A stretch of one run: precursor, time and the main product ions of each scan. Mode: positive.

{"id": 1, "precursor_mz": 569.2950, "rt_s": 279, "mz": [97.061, 123.047, 125.100, 131.051, 161.093, 165.053, 170.110, 183.099, 184.077, 205.168, 208.126, 237.145, 251.123, 341.262, 355.313, 364.126, 372.193, 381.184, 387.243, 409.179, 410.221, 423.198, 437.230, 487.328, 516.420, 522.328, 525.315, 534.375, 537.270, 563.294, 566.313, 566.379, 567.320, 567.384, 567.786, 569.296], "intensity": [0.05, 0.10, 0.07, 0.05, 0.05, 0.07, 0.07, 0.06, 0.09, 0.06, 0.05, 0.08, 0.06, 0.06, 0.06, 0.05, 0.06, 0.07, 0.06, 0.08, 0.07, 0.06, 0.06, 0.08, 0.06, 0.06, 0.08, 0.06, 0.06, 0.05, 0.11, 0.31, 0.32, 0.08, 0.06, 1.00]}

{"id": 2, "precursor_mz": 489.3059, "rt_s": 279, "mz": [99.045, 125.097, 147.119, 148.120, 152.080, 161.088, 173.093, 175.105, 187.026, 195.152, 207.101, 217.121, 221.183, 223.129, 227.132, 245.161, 249.147, 251.071, 283.168, 286.121, 296.189, 299.224, 319.190, 359.200, 371.168, 429.253, 430.282, 431.195, 457.137, 469.281, 470.254, 486.294, 487.218, 487.268, 487.304, 489.303], "intensity": [0.01, 0.02, 0.02, 0.03, 0.02, 0.02, 0.02, 0.02, 0.02, 0.01, 0.01, 0.02, 0.02, 0.02, 0.02, 0.02, 0.02, 0.02, 0.02, 0.02, 0.02, 0.02, 0.02, 0.01, 0.02, 0.02, 0.02, 0.02, 0.02, 0.02, 0.02, 0.02, 0.02, 0.07, 0.06, 1.00]}

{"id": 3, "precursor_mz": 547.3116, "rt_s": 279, "mz": [83.050, 125.099, 132.106, 143.101, 145.106, 189.115, 193.118, 203.141, 213.119, 227.126, 228.138, 261.123, 273.133, 275.149, 305.140, 308.168, 331.194, 333.162, 349.196, 359.204, 365.202, 369.227, 371.194, 387.197, 389.223, 392.151, 415.241, 463.271, 511.304, 511.358, 529.294, 530.315, 544.294, 544.343, 545.287, 545.343], "intensity": [0.23, 0.21, 0.15, 0.26, 0.20, 0.28, 0.20, 0.17, 0.19, 0.28, 0.17, 0.16, 0.23, 0.17, 0.17, 0.17, 0.15, 0.34, 0.15, 0.41, 0.15, 0.20, 0.23, 0.20, 0.20, 0.15, 0.16, 0.17, 0.17, 0.20, 0.43, 0.15, 0.30, 0.35, 0.23, 1.00]}

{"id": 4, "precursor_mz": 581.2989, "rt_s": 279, "mz": [107.087, 125.096, 150.103, 167.070, 183.098, 193.126, 198.136, 205.051, 207.137, 227.138, 230.148, 231.137, 257.121, 263.081, 273.122, 275.195, 276.135, 293.179, 305.128, 313.219, 319.190, 351.215, 403.214, 417.242, 419.252, 437.241, 463.267, 497.300, 505.281, 518.265, 543.349, 578.334, 579.257, 579.350, 579.438, 581.292], "intensity": [0.07, 0.09, 0.07, 0.06, 0.05, 0.06, 0.06, 0.07, 0.07, 0.06, 0.05, 0.06, 0.05, 0.13, 0.06, 0.05, 0.05, 0.06, 0.07, 0.06, 0.07, 0.06, 0.05, 0.06, 0.07, 0.09, 0.16, 0.05, 0.06, 0.05, 0.06, 0.33, 0.09, 1.00, 0.07, 0.38]}

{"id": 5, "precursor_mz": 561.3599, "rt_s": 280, "mz": [147.043, 179.086, 191.144, 207.136, 227.128, 233.176, 263.120, 263.165, 267.160, 277.136, 293.191, 321.203, 335.214, 362.204, 363.218, 373.201, 381.276, 396.657, 411.249, 419.173, 463.263, 475.240, 505.325, 505.344, 514.851, 524.392, 527.350, 541.297, 541.371, 543.344, 545.340, 558.340, 558.407, 559.327, 559.386, 561.359], "intensity": [0.01, 0.02, 0.01, 0.03, 0.02, 0.03, 0.02, 0.03, 0.02, 0.02, 0.02, 0.02, 0.02, 0.02, 0.01, 0.01, 0.02, 0.02, 0.02, 0.01, 0.01, 0.02, 0.02, 0.02, 0.02, 0.01, 0.02, 0.05, 0.03, 0.01, 0.03, 0.02, 0.02, 0.13, 0.02, 1.00]}

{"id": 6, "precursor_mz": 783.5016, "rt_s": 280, "mz": [163.110, 167.075, 171.098, 184.073, 193.122, 200.112, 213.106, 239.073, 261.123, 283.158, 303.197, 320.984, 321.195, 335.077, 345.170, 370.176, 409.246, 410.150, 423.203, 448.901, 457.746, 471.952, 564.305, 575.338, 578.740, 631.776, 665.326, 729.401, 763.483, 763.921, 779.406, 780.401, 781.377, 781.430, 781.485, 783.509], "intensity": [0.06, 0.09, 0.08, 0.10, 0.06, 0.09, 0.06, 0.07, 0.05, 0.06, 0.08, 0.07, 0.05, 0.06, 0.07, 0.07, 0.05, 0.07, 0.07, 0.06, 0.07, 0.07, 0.06, 0.06, 0.06, 0.06, 0.06, 0.08, 0.07, 0.06, 0.09, 0.10, 0.08, 0.12, 0.13, 1.00]}

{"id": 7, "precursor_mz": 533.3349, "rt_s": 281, "mz": [104.107, 112.083, 125.097, 126.100, 143.098, 157.087, 161.095, 163.076, 175.096, 184.074, 189.115, 227.131, 228.133, 231.127, 245.138, 259.168, 345.230, 359.251, 373.220, 374.234, 375.203, 377.249, 387.239, 388.230, 389.234, 393.227, 497.303, 515.320, 516.322, 517.301, 518.320, 519.327, 530.279, 530.346, 531.291, 531.356], "intensity": [0.25, 0.12, 0.23, 0.11, 0.12, 0.12, 0.12, 0.11, 0.21, 0.69, 0.12, 0.15, 0.13, 0.11, 0.12, 0.12, 0.13, 0.17, 0.65, 0.20, 0.10, 0.14, 0.29, 0.12, 0.16, 0.22, 0.24, 0.72, 0.16, 0.17, 1.00, 0.18, 0.12, 0.13, 0.99, 0.44]}

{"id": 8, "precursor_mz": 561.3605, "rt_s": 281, "mz": [101.069, 109.066, 149.096, 164.078, 170.111, 193.019, 205.127, 209.159, 228.133, 245.045, 245.152, 277.061, 287.142, 288.147, 307.172, 310.173, 327.170, 335.214, 347.155, 355.214, 361.209, 363.163, 377.234, 399.204, 447.242, 447.282, 449.295, 464.718, 505.322, 522.351, 542.322, 545.355, 558.308, 558.362, 559.322, 561.356], "intensity": [0.03, 0.02, 0.02, 0.02, 0.02, 0.02, 0.02, 0.03, 0.02, 0.02, 0.02, 0.02, 0.02, 0.02, 0.02, 0.03, 0.02, 0.03, 0.02, 0.02, 0.02, 0.04, 0.02, 0.03, 0.03, 0.03, 0.02, 0.02, 0.03, 0.02, 0.03, 0.02, 0.02, 0.02, 0.16, 1.00]}

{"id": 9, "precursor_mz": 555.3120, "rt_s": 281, "mz": [93.066, 97.103, 101.060, 107.085, 115.075, 116.078, 125.095, 127.070, 131.073, 149.095, 175.135, 181.121, 193.124, 207.112, 224.098, 235.095, 245.140, 247.169, 304.150, 343.221, 378.173, 381.214, 395.205, 448.169, 478.266, 517.242, 517.311, 521.344, 536.349, 537.260, 537.352, 552.287, 552.352, 553.271, 553.335, 555.310], "intensity": [0.05, 0.08, 0.14, 0.08, 0.11, 0.05, 0.12, 0.06, 0.05, 0.07, 0.07, 0.11, 0.08, 0.05, 0.05, 0.05, 0.14, 0.06, 0.05, 0.07, 0.06, 0.07, 0.15, 0.05, 0.05, 0.05, 0.05, 0.06, 0.05, 0.06, 0.08, 0.13, 0.10, 0.15, 0.06, 1.00]}

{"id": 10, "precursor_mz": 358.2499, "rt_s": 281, "mz": [83.091, 84.062, 91.055, 107.091, 109.102, 117.068, 118.099, 129.071, 150.137, 153.088, 167.085, 171.012, 183.074, 189.044, 189.115, 201.119, 202.103, 208.102, 213.062, 225.117, 229.149, 232.207, 243.132, 244.184, 247.080, 254.140, 258.191, 261.156, 267.139, 314.261, 315.273, 320.107, 338.181, 353.215, 356.194, 358.251], "intensity": [0.08, 0.07, 0.13, 0.17, 0.10, 0.10, 0.07, 0.08, 0.12, 0.11, 0.10, 0.08, 0.10, 0.08, 0.10, 0.11, 0.08, 0.08, 0.08, 0.14, 0.10, 0.19, 0.08, 0.12, 0.08, 0.09, 0.08, 0.11, 0.09, 1.00, 0.13, 0.12, 0.14, 0.13, 0.09, 0.33]}

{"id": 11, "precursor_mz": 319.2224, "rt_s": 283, "mz": [75.063, 85.066, 91.056, 93.073, 95.086, 111.046, 127.080, 131.107, 142.122, 149.096, 163.111, 164.069, 171.142, 187.148, 188.096, 201.120, 205.066, 213.191, 221.115, 246.194, 252.138, 255.211, 271.210, 285.117, 286.116, 289.228, 296.148, 298.190, 301.175, 303.191, 304.064, 304.866, 307.131, 317.173, 317.210, 319.223], "intensity": [0.07, 0.06, 0.05, 0.06, 0.14, 0.05, 0.05, 0.05, 0.06, 0.06, 0.05, 0.07, 0.07, 0.05, 0.08, 0.08, 0.06, 0.09, 0.10, 0.06, 0.08, 0.06, 0.06, 0.05, 0.06, 0.05, 0.06, 0.08, 0.05, 0.06, 0.06, 0.07, 0.09, 0.07, 0.09, 1.00]}

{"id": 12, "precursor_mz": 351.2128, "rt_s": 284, "mz": [99.076, 109.105, 113.070, 145.044, 149.060, 152.079, 152.111, 159.123, 164.140, 181.120, 187.077, 188.076, 193.160, 221.146, 222.094, 225.082, 232.136, 260.192, 266.143, 271.021, 275.151, 287.004, 290.219, 301.106, 307.184, 313.159, 315.192, 315.257, 316.217, 332.216, 333.215, 334.267, 341.139, 342.049, 349.198, 351.217], "intensity": [0.08, 0.08, 0.10, 0.10, 0.06, 0.06, 0.10, 0.07, 0.09, 0.19, 0.07, 0.07, 0.10, 0.10, 0.09, 0.07, 0.11, 0.08, 0.06, 0.09, 0.11, 0.07, 0.10, 0.07, 0.07, 0.11, 0.12, 0.08, 0.07, 0.10, 0.14, 0.09, 0.13, 0.10, 0.37, 1.00]}

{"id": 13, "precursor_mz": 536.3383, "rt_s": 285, "mz": [101.060, 104.109, 123.083, 125.094, 143.105, 149.135, 151.114, 181.125, 184.075, 185.075, 194.074, 227.131, 229.126, 233.076, 249.145, 259.172, 379.192, 382.252, 393.221, 417.269, 419.268, 435.276, 475.270, 503.296, 503.327, 515.312, 518.326, 519.324, 522.360, 530.764, 533.308, 533.368, 534.229, 534.316, 534.370, 536.333], "intensity": [0.11, 0.26, 0.09, 0.11, 0.12, 0.11, 0.12, 0.12, 0.61, 0.09, 0.09, 0.16, 0.08, 0.10, 0.23, 0.08, 0.09, 0.08, 0.18, 0.08, 0.08, 0.11, 0.12, 0.08, 0.10, 0.13, 1.00, 0.28, 0.11, 0.08, 0.70, 0.78, 0.13, 0.97, 0.30, 0.39]}

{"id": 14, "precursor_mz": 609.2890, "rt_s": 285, "mz": [83.053, 143.105, 153.087, 157.088, 181.085, 223.129, 227.059, 246.148, 275.134, 279.153, 295.170, 307.157, 330.131, 333.202, 335.221, 336.661, 345.207, 349.196, 357.203, 369.202, 387.204, 421.175, 423.198, 436.203, 438.223, 451.244, 539.278, 558.347, 571.370, 605.369, 606.299, 606.329, 606.392, 607.339, 607.391, 609.288], "intensity": [0.05, 0.07, 0.11, 0.06, 0.05, 0.09, 0.07, 0.05, 0.05, 0.07, 0.06, 0.05, 0.05, 0.05, 0.05, 0.05, 0.05, 0.06, 0.07, 0.05, 0.06, 0.09, 0.11, 0.06, 0.05, 0.05, 0.06, 0.06, 0.05, 0.05, 0.09, 0.07, 0.17, 0.42, 0.16, 1.00]}

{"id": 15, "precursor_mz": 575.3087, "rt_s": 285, "mz": [95.048, 139.073, 139.113, 143.107, 189.114, 191.104, 199.103, 227.128, 267.162, 307.144, 333.167, 333.204, 369.201, 371.226, 373.185, 387.201, 397.215, 397.439, 399.234, 401.218, 415.268, 419.235, 435.242, 437.250, 439.259, 463.268, 503.303, 522.364, 537.343, 539.292, 539.355, 540.289, 557.295, 572.343, 573.314, 575.314], "intensity": [0.20, 0.23, 0.31, 0.25, 0.40, 0.25, 0.23, 0.96, 0.25, 0.24, 0.29, 0.21, 0.61, 0.25, 0.21, 0.44, 0.46, 0.22, 0.21, 0.65, 0.25, 0.35, 0.25, 0.31, 0.26, 0.32, 0.26, 0.20, 0.30, 0.35, 0.21, 0.37, 0.56, 0.24, 0.85, 1.00]}

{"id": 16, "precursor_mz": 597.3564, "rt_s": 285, "mz": [117.091, 127.072, 127.119, 133.103, 135.080, 175.149, 189.111, 191.142, 197.071, 245.138, 267.153, 280.162, 320.156, 335.039, 352.217, 363.220, 366.188, 367.180, 385.252, 386.262, 395.181, 433.893, 441.297, 458.988, 478.285, 543.385, 559.353, 576.352, 578.331, 579.349, 581.419, 594.302, 594.328, 595.244, 595.345, 597.360], "intensity": [0.04, 0.04, 0.04, 0.05, 0.06, 0.04, 0.06, 0.05, 0.09, 0.06, 0.06, 0.05, 0.05, 0.05, 0.06, 0.06, 0.05, 0.06, 0.06, 0.06, 0.04, 0.05, 0.04, 0.04, 0.05, 0.05, 0.04, 0.05, 0.04, 0.06, 0.04, 0.06, 0.07, 0.06, 0.26, 1.00]}

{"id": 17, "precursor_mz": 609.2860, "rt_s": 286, "mz": [123.047, 125.096, 126.104, 149.094, 165.091, 167.077, 176.077, 180.045, 213.111, 227.094, 227.128, 245.069, 248.126, 267.167, 283.134, 306.156, 307.149, 309.206, 333.209, 379.234, 423.205, 428.293, 437.181, 546.253, 573.328, 588.351, 588.395, 589.366, 591.364, 595.456, 596.387, 606.318, 606.357, 606.406, 607.336, 609.291], "intensity": [0.05, 0.09, 0.05, 0.08, 0.05, 0.05, 0.05, 0.05, 0.09, 0.09, 0.07, 0.06, 0.07, 0.06, 0.06, 0.05, 0.07, 0.05, 0.07, 0.05, 0.06, 0.06, 0.06, 0.05, 0.08, 0.08, 0.05, 0.05, 0.06, 0.05, 0.05, 0.06, 0.12, 0.16, 0.28, 1.00]}

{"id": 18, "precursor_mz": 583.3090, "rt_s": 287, "mz": [86.098, 107.090, 123.080, 126.106, 137.075, 167.077, 171.098, 173.075, 181.088, 189.117, 193.082, 197.080, 213.105, 259.115, 297.133, 298.084, 353.153, 366.222, 373.104, 395.202, 396.206, 399.227, 409.218, 413.218, 414.165, 423.187, 423.225, 481.169, 540.991, 545.338, 565.282, 569.299, 580.355, 581.286, 581.335, 583.309], "intensity": [0.02, 0.02, 0.03, 0.02, 0.02, 0.02, 0.02, 0.02, 0.03, 0.04, 0.03, 0.02, 0.02, 0.02, 0.02, 0.02, 0.02, 0.02, 0.02, 0.04, 0.04, 0.02, 0.03, 0.03, 0.02, 0.03, 0.04, 0.03, 0.02, 0.02, 0.02, 0.03, 0.04, 0.05, 0.13, 1.00]}

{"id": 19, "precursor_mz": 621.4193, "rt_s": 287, "mz": [191.961, 204.978, 227.926, 228.913, 243.946, 245.937, 246.921, 247.932, 254.924, 266.929, 267.943, 269.933, 289.948, 331.961, 349.965, 351.957, 352.942, 373.958, 391.986, 393.971, 411.979, 414.975, 415.967, 455.981, 475.994, 476.997, 477.992, 478.998, 494.008, 540.003, 541.024, 558.020, 559.024, 618.366, 619.377, 621.413], "intensity": [0.06, 0.07, 0.06, 0.05, 0.09, 0.13, 0.08, 0.09, 0.06, 0.06, 0.06, 0.08, 0.09, 0.10, 0.07, 0.11, 0.07, 0.08, 0.05, 0.19, 0.08, 0.06, 0.06, 0.07, 0.13, 0.05, 0.18, 0.10, 0.06, 0.71, 0.08, 0.16, 0.07, 0.13, 0.28, 1.00]}

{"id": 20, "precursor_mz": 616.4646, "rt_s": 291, "mz": [99.078, 117.091, 131.072, 175.135, 181.125, 233.179, 245.135, 245.152, 245.941, 246.920, 248.916, 269.936, 271.930, 287.947, 290.922, 291.225, 329.166, 331.951, 349.276, 387.163, 387.234, 393.242, 393.976, 407.304, 415.966, 421.211, 431.268, 455.993, 459.252, 477.993, 529.175, 540.001, 558.027, 599.435, 613.344, 616.470], "intensity": [0.16, 0.68, 0.38, 0.25, 0.15, 0.25, 0.16, 0.16, 0.25, 0.13, 0.12, 0.17, 0.11, 0.25, 0.19, 0.14, 0.12, 0.18, 0.16, 0.14, 0.11, 0.12, 0.22, 0.12, 0.14, 0.12, 0.19, 0.15, 0.12, 0.22, 0.12, 0.18, 0.17, 0.31, 0.19, 1.00]}

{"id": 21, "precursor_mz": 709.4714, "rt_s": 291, "mz": [83.049, 91.056, 97.064, 109.060, 151.108, 153.096, 158.106, 184.075, 223.016, 231.134, 249.149, 249.184, 260.133, 278.080, 287.201, 335.185, 335.210, 342.926, 350.678, 369.204, 379.153, 386.123, 391.221, 449.256, 462.268, 504.332, 549.843, 579.334, 690.444, 691.353, 705.456, 706.402, 707.354, 707.424, 707.455, 709.467], "intensity": [0.02, 0.02, 0.02, 0.02, 0.03, 0.02, 0.02, 0.04, 0.02, 0.02, 0.02, 0.02, 0.02, 0.02, 0.02, 0.02, 0.03, 0.02, 0.02, 0.02, 0.02, 0.02, 0.02, 0.02, 0.02, 0.02, 0.02, 0.02, 0.02, 0.02, 0.02, 0.03, 0.04, 0.03, 0.03, 1.00]}

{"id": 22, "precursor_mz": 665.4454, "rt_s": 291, "mz": [178.114, 181.083, 184.080, 209.171, 238.121, 243.127, 245.070, 248.101, 267.124, 273.161, 333.205, 349.180, 357.232, 363.219, 367.219, 387.248, 393.153, 476.259, 480.336, 491.244, 509.784, 517.268, 521.317, 549.304, 610.370, 625.209, 630.661, 631.352, 644.420, 645.337, 647.386, 662.400, 662.530, 663.307, 663.380, 665.445], "intensity": [0.01, 0.01, 0.01, 0.01, 0.01, 0.01, 0.01, 0.01, 0.01, 0.01, 0.02, 0.01, 0.01, 0.01, 0.01, 0.01, 0.02, 0.01, 0.01, 0.01, 0.01, 0.01, 0.01, 0.01, 0.01, 0.01, 0.01, 0.01, 0.01, 0.02, 0.01, 0.03, 0.01, 0.03, 0.07, 1.00]}

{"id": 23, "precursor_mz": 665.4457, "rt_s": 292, "mz": [143.111, 225.084, 227.130, 227.149, 255.092, 262.208, 271.116, 279.154, 337.021, 339.261, 351.216, 363.217, 379.237, 383.255, 417.233, 423.203, 423.243, 430.275, 448.233, 473.175, 475.253, 503.318, 507.307, 575.182, 581.336, 609.327, 622.033, 628.368, 644.257, 646.346, 646.402, 662.315, 662.406, 663.343, 663.421, 665.448], "intensity": [0.01, 0.01, 0.02, 0.02, 0.01, 0.01, 0.01, 0.02, 0.01, 0.02, 0.01, 0.01, 0.01, 0.01, 0.01, 0.01, 0.01, 0.01, 0.01, 0.01, 0.01, 0.01, 0.01, 0.01, 0.01, 0.01, 0.01, 0.01, 0.01, 0.02, 0.01, 0.01, 0.03, 0.04, 0.05, 1.00]}

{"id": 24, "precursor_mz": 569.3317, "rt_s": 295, "mz": [80.947, 81.068, 97.102, 109.097, 139.076, 139.111, 154.128, 163.077, 163.111, 167.071, 173.136, 182.053, 184.073, 189.112, 207.095, 218.077, 223.122, 227.131, 229.152, 245.133, 267.153, 268.159, 319.146, 353.171, 355.223, 367.206, 381.220, 382.228, 409.225, 413.227, 517.267, 549.313, 565.371, 566.302, 567.342, 569.326], "intensity": [0.04, 0.03, 0.06, 0.07, 0.03, 0.04, 0.04, 0.05, 0.04, 0.03, 0.04, 0.05, 0.03, 0.06, 0.04, 0.04, 0.06, 0.09, 0.06, 0.06, 0.04, 0.04, 0.06, 0.07, 0.03, 0.04, 0.05, 0.06, 0.07, 0.04, 0.04, 0.04, 0.04, 0.10, 0.19, 1.00]}

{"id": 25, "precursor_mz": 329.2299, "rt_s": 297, "mz": [81.072, 85.066, 102.972, 113.096, 123.081, 124.041, 125.099, 128.075, 136.086, 139.113, 149.106, 155.111, 157.017, 167.108, 169.104, 171.103, 173.090, 173.122, 184.080, 189.105, 202.108, 214.127, 233.095, 235.203, 248.118, 257.181, 266.180, 283.232, 296.054, 296.230, 308.674, 309.168, 309.220, 315.126, 321.125, 329.234], "intensity": [0.11, 0.05, 0.05, 0.12, 0.04, 0.05, 0.06, 0.06, 0.05, 0.06, 0.05, 0.06, 0.05, 0.09, 0.04, 0.05, 0.04, 0.04, 0.06, 0.07, 0.04, 0.08, 0.07, 0.04, 0.04, 0.07, 0.04, 0.04, 0.07, 0.07, 0.05, 0.04, 0.07, 0.04, 0.04, 1.00]}

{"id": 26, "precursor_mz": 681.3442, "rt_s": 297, "mz": [95.051, 111.047, 123.084, 134.101, 147.117, 155.104, 175.098, 189.110, 195.107, 209.081, 227.130, 241.113, 339.198, 369.113, 377.236, 381.185, 390.267, 417.257, 437.218, 481.339, 493.200, 493.244, 494.218, 505.789, 549.289, 591.326, 620.367, 662.469, 678.336, 678.368, 678.457, 679.328, 679.375, 679.422, 679.477, 681.348], "intensity": [0.10, 0.16, 0.09, 0.12, 0.11, 0.10, 0.09, 0.11, 0.10, 0.10, 0.11, 0.12, 0.11, 0.09, 0.09, 0.16, 0.11, 0.09, 0.11, 0.11, 0.13, 0.11, 0.12, 0.10, 0.13, 0.11, 0.15, 0.12, 0.15, 0.19, 0.10, 0.56, 0.36, 0.77, 0.20, 1.00]}

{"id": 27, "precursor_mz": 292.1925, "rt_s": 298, "mz": [99.043, 99.079, 100.079, 107.083, 134.098, 143.101, 145.050, 151.113, 163.109, 165.126, 176.107, 177.112, 183.108, 189.101, 191.117, 192.031, 194.119, 202.106, 203.086, 213.894, 217.109, 217.140, 234.118, 243.112, 243.142, 244.122, 248.136, 255.118, 256.165, 257.169, 274.179, 275.205, 289.150, 290.137, 290.187, 292.191], "intensity": [0.05, 0.06, 0.06, 0.05, 0.06, 0.05, 0.05, 0.08, 0.05, 0.08, 0.24, 0.06, 0.05, 0.05, 0.05, 0.06, 0.05, 0.05, 0.05, 0.05, 0.05, 0.05, 0.07, 0.05, 0.05, 0.05, 0.12, 0.05, 0.06, 0.06, 0.11, 0.11, 0.07, 0.05, 0.07, 1.00]}

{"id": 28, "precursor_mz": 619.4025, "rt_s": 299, "mz": [125.995, 212.916, 243.944, 245.934, 246.922, 247.934, 248.982, 265.947, 267.941, 268.925, 269.937, 274.933, 287.948, 289.944, 290.930, 309.954, 311.948, 329.958, 331.952, 333.945, 349.961, 351.961, 391.981, 393.965, 411.977, 413.981, 415.978, 455.989, 475.997, 477.991, 494.016, 540.006, 558.023, 599.342, 617.359, 619.402], "intensity": [0.06, 0.06, 0.08, 0.18, 0.14, 0.07, 0.06, 0.07, 0.07, 0.06, 0.10, 0.08, 0.11, 0.08, 0.13, 0.07, 0.11, 0.16, 0.11, 0.07, 0.05, 0.12, 0.07, 0.16, 0.05, 0.15, 0.06, 0.12, 0.15, 0.23, 0.05, 0.46, 0.15, 0.06, 0.25, 1.00]}

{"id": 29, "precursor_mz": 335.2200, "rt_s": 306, "mz": [81.094, 84.036, 95.050, 95.086, 107.084, 110.106, 111.079, 113.069, 124.120, 134.058, 137.100, 147.120, 154.028, 162.089, 163.111, 167.021, 168.994, 174.108, 179.112, 183.062, 194.122, 213.107, 219.023, 224.161, 251.109, 275.173, 279.231, 283.081, 306.191, 308.157, 316.185, 317.218, 319.267, 321.748, 333.203, 335.222], "intensity": [0.07, 0.07, 0.05, 0.04, 0.04, 0.04, 0.05, 0.08, 0.05, 0.04, 0.06, 0.04, 0.04, 0.04, 0.04, 0.06, 0.05, 0.06, 0.04, 0.06, 0.05, 0.07, 0.06, 0.04, 0.04, 0.08, 0.07, 0.04, 0.04, 0.06, 0.04, 0.05, 0.04, 0.04, 0.26, 1.00]}

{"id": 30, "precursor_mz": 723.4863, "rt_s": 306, "mz": [119.088, 159.119, 184.075, 189.123, 209.155, 215.137, 227.121, 243.137, 251.129, 267.120, 322.103, 331.059, 335.221, 341.186, 359.211, 387.236, 400.239, 401.217, 409.229, 409.258, 418.248, 425.266, 449.283, 459.239, 477.269, 480.173, 516.318, 680.341, 691.449, 708.403, 719.424, 720.445, 720.870, 721.390, 721.507, 723.488], "intensity": [0.02, 0.02, 0.06, 0.01, 0.02, 0.02, 0.02, 0.01, 0.01, 0.01, 0.01, 0.01, 0.02, 0.02, 0.02, 0.02, 0.02, 0.01, 0.02, 0.02, 0.01, 0.01, 0.01, 0.01, 0.02, 0.01, 0.01, 0.01, 0.02, 0.02, 0.02, 0.02, 0.01, 0.05, 0.02, 1.00]}
